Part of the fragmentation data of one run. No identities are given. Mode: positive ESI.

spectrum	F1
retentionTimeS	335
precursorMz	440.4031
       m/e norm. int.
=====================
   84.0471          6
   85.0330          9
   88.0438          6
  102.0612         17
  123.0881          9
  128.0828          7
  229.1384          8
  283.2483         86
  284.2540         20
  300.2767         16
  301.2848          6
  340.3116        100
  341.3118         37
  440.4058         53
END

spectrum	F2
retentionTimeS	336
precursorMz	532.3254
       m/e norm. int.
=====================
  102.0627          8
  129.0757          7
  136.0519          6
  181.1135          5
  307.1014          6
  311.2829        100
  312.2867         28
  313.2935          7
  363.1640          5
  408.3345          5
  409.3423          5
  532.3282         14
END

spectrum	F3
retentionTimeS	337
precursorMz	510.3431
       m/e norm. int.
=====================
  311.2839        100
  312.2857         20
  430.3820          4
END

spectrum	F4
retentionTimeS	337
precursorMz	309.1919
       m/e norm. int.
=====================
  121.0744         34
  123.0516         38
  307.3068         35
  309.1933        100
END

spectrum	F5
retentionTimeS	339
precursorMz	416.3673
       m/e norm. int.
=====================
   88.0431          4
  114.0626         10
  132.0755         79
  133.0794          7
  150.0879          7
  251.0316          5
  311.2831        100
  312.2876         25
  416.3675         20
END

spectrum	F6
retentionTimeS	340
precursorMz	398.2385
       m/e norm. int.
=====================
   95.0540          4
  283.2532          3
  297.2664          4
  398.2365        100
END

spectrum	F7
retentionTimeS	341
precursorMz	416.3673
       m/e norm. int.
=====================
   88.0436          5
  114.0632          6
  132.0755         74
  133.0786          7
  150.0886          5
  311.2828        100
  312.2859         29
  416.3669         19
END

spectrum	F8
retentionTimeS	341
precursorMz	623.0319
       m/e norm. int.
=====================
  289.9308          8
  331.9437         12
  351.9512          8
  393.9633         23
  413.9702         14
  415.9662         14
  455.9828         20
  457.9767          8
  475.9893         23
  477.9857         42
  540.0043        100
  541.0047          8
  558.0140         33
  623.0319         77
END

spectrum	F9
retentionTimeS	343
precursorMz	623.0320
       m/e norm. int.
=====================
  289.9314          8
  331.9445         13
  351.9516         10
  393.9635         25
  413.9705         14
  415.9664         14
  455.9824         22
  475.9906         26
  477.9859         37
  540.0046        100
  541.0060          9
  558.0159         32
  620.4444          6
  623.0322         79
END

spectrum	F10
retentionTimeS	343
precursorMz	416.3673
       m/e norm. int.
=====================
   88.0435          9
  114.0627         10
  132.0757         80
  133.0780          6
  150.0877          7
  311.2832        100
  312.2876         25
  416.3668         19
END

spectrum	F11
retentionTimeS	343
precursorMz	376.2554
       m/e norm. int.
=====================
   86.0266          9
  117.0418         25
  119.0577         75
  120.0608          9
  131.0588         17
  145.0763        100
  146.0801         13
  157.0791          4
  159.0936         47
  160.0973          8
  171.0938          4
  185.1128          5
  376.2531          5
END

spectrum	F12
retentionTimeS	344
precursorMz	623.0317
       m/e norm. int.
=====================
  289.9307          7
  331.9435         14
  351.9519          9
  393.9638         22
  413.9707         15
  415.9658         14
  455.9823         21
  457.9782          6
  475.9897         22
  477.9863         37
  540.0039        100
  541.0074          9
  558.0146         32
  623.0320         87
END

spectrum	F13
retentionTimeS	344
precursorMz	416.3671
       m/e norm. int.
=====================
   88.0432          5
  114.0623          7
  132.0759         73
  133.0787          7
  150.0884          9
  311.2834        100
  312.2875         27
  416.3683         17
END

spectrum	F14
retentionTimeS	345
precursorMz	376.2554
       m/e norm. int.
=====================
   86.0275         13
   91.0236          6
  117.0415         26
  119.0579         71
  120.0613         10
  129.0441          5
  131.0592         11
  133.0749          4
  145.0764        100
  146.0802         16
  159.0936         37
  160.0971          5
  185.1135          4
  376.2580          9
END

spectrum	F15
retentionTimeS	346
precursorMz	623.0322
       m/e norm. int.
=====================
  289.9308          8
  331.9438         12
  351.9501          9
  353.9460          6
  393.9630         24
  413.9708         17
  415.9649         15
  455.9829         23
  475.9899         25
  477.9856         36
  540.0037        100
  541.0040          9
  558.0142         34
  623.0317         80
END

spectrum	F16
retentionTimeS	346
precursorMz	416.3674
       m/e norm. int.
=====================
   88.0444          6
  114.0622          9
  132.0754         77
  133.0787          9
  150.0880          6
  311.2832        100
  312.2862         23
  416.3662         16
END

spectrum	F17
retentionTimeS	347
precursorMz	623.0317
       m/e norm. int.
=====================
  289.9312          7
  331.9434         14
  351.9510          9
  393.9630         25
  413.9709         17
  415.9656         15
  455.9823         20
  457.9778          6
  475.9893         25
  477.9854         40
  540.0040        100
  541.0063         10
  558.0146         34
  623.0317         76
END

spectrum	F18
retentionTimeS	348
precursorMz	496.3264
       m/e norm. int.
=====================
  132.0756        100
  150.0871         34
  212.0402         44
  230.0524         78
  308.0986         19
  311.2832         69
  312.2875         20
  416.3701         19
  441.2102         80
  442.2225         22
END

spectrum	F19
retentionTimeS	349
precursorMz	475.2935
       m/e norm. int.
=====================
  251.0319        100
  252.0347         15
  307.0978         91
  308.1016         18
  363.1620         67
  364.1658         19
  419.2303          6
END

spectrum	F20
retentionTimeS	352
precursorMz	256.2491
       m/e norm. int.
=====================
   71.0501          2
   74.0263          2
   88.0440         14
   95.0544          3
  100.0463          2
  102.0615         13
  116.0796          4
  130.0962          2
  130.9760          2
  144.1125          3
  158.1329          1
  172.1486          2
  186.1614          2
  256.2486        100
END

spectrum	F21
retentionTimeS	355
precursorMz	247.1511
       m/e norm. int.
=====================
  103.0241          6
  107.0315          6
  120.0539         17
  121.0569          7
  124.0597        100
  148.0611         22
  154.0498         15
  165.0919          5
END

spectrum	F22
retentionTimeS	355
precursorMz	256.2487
       m/e norm. int.
=====================
   74.0263          2
   83.0527          4
   88.0433         14
   97.0336          2
  102.0614         12
  116.0790          6
  121.0730          2
  130.0959          3
  144.1133          3
  256.2489        100
END

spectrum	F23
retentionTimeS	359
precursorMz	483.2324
       m/e norm. int.
=====================
  142.9137        100
  143.9124          5
  329.2296          5
  483.2307         68
END

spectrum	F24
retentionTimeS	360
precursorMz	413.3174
       m/e norm. int.
=====================
  132.0786          4
  311.2821         32
  312.2870          9
  413.3175        100
END

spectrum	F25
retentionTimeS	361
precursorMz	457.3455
       m/e norm. int.
=====================
  457.3450        100
END

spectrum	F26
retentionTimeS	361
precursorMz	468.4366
       m/e norm. int.
=====================
  102.0611         14
  311.2829         61
  312.2870         20
  328.3086          6
  368.3438        100
  369.3484         30
  468.4397         24
END

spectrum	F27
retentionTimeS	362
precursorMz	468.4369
       m/e norm. int.
=====================
  102.0605         20
  311.2818         97
  312.2859         21
  328.3093         17
  329.3147          5
  368.3441        100
  369.3492         34
  370.3553          4
  468.4373         44
END

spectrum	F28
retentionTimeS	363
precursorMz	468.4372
       m/e norm. int.
=====================
  102.0613         19
  123.0893          8
  311.2832         79
  312.2886         22
  328.3128         12
  368.3440        100
  369.3473         33
  468.4344         40
END

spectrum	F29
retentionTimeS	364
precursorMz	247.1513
       m/e norm. int.
=====================
   83.0272          4
   98.0301         10
  107.0317          4
  120.0525         20
  121.0562          6
  124.0592        100
  125.0656          5
  148.0629         19
  154.0511          7
  165.0910          6
END

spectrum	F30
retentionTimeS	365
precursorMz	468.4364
       m/e norm. int.
=====================
   81.0364          5
  102.0601         31
  123.0875          5
  212.2202          7
  311.2823         70
  312.2859         19
  328.3121         10
  368.3437        100
  369.3462         45
  468.4347         29
END

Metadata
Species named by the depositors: Skin microbe isolates
Instrument: impact HD
Study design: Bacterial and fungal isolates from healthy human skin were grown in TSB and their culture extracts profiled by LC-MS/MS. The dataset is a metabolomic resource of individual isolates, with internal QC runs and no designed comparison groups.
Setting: human skin isolate
Extract: SPE HLB, 100% MeOH elution
Medium: TSB
Material: culture extract of skin isolate
Study: Human Skin Microbiome Isolates
Keywords: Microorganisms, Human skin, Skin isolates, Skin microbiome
